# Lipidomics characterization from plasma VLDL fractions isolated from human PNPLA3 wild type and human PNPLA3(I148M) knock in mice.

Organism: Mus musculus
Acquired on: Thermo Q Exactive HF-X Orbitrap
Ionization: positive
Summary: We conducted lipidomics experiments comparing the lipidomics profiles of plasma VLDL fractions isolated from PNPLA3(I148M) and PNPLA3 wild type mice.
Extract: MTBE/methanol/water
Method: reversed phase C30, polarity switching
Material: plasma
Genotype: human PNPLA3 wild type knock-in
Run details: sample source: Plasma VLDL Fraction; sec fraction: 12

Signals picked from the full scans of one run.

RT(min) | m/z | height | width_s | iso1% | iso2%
0.04 | 758.5702 | 3.2e6 | 3 | - | -
0.04 | 573.9007 | 2.2e6 | 4 | - | -
0.04 | 554.8697 | 2.1e6 | 4 | - | -
0.04 | 352.3209 | 1.2e6 | 3 | 21 | -
0.04 | 282.2791 | 8.1e5 | 3 | - | -
0.04 | 336.3259 | 7.1e5 | 3 | - | -
0.04 | 443.3344 | 6.6e5 | 3 | - | -
0.04 | 487.3607 | 5.3e5 | 3 | - | -
0.04 | 223.9884 | 5.1e5 | 4 | - | -
0.04 | 371.2769 | 5.0e5 | 3 | - | -
0.05 | 226.0121 | 2.9e6 | 3 | - | -
0.05 | 701.6194 | 2.8e6 | 3 | 47 | -
0.05 | 760.5842 | 2.2e6 | 3 | 45 | -
0.05 | 242.0348 | 1.6e6 | 4 | - | -
0.05 | 369.3515 | 1.3e6 | 4 | - | -
0.05 | 228.0075 | 1.2e6 | 3 | - | -
0.05 | 681.6512 | 1.1e6 | 3 | - | -
0.05 | 261.0658 | 8.7e5 | 4 | - | -
0.05 | 225.1346 | 8.5e5 | 5 | - | -
0.05 | 224.0117 | 8.4e5 | 4 | - | -
0.05 | 410.3478 | 8.3e5 | 5 | - | -
0.05 | 208.0394 | 7.2e5 | 5 | - | -
0.05 | 354.3366 | 6.8e5 | 3 | - | -
0.05 | 338.3416 | 6.4e5 | 3 | - | -
0.05 | 454.3740 | 5.1e5 | 5 | 25 | -
0.05 | 256.0868 | 5.0e5 | 4 | - | -
0.05 | 201.0083 | 4.8e5 | 4 | - | -
0.05 | 243.0194 | 4.8e5 | 5 | - | -
0.81 | 353.9359 | 6.6e5 | 45 | - | -
1.00 | 202.1801 | 6.4e5 | 4 | 9 | -
1.00 | 244.1332 | 5.9e5 | 7 | - | -
1.02 | 217.1047 | 9.0e6 | 7 | 9 | 1
1.02 | 261.1307 | 2.0e6 | 6 | 11 | -
1.02 | 327.2503 | 9.0e5 | 15 | 19 | -
1.02 | 305.1568 | 5.3e5 | 7 | 15 | -
1.02 | 300.2015 | 5.3e5 | 12 | 16 | -
1.05 | 239.1491 | 1.2e6 | 16 | 10 | -
1.05 | 256.1754 | 6.7e5 | 13 | 11 | -
1.05 | 212.1492 | 6.5e5 | 15 | - | -
1.06 | 200.0893 | 5.5e5 | 9 | - | -
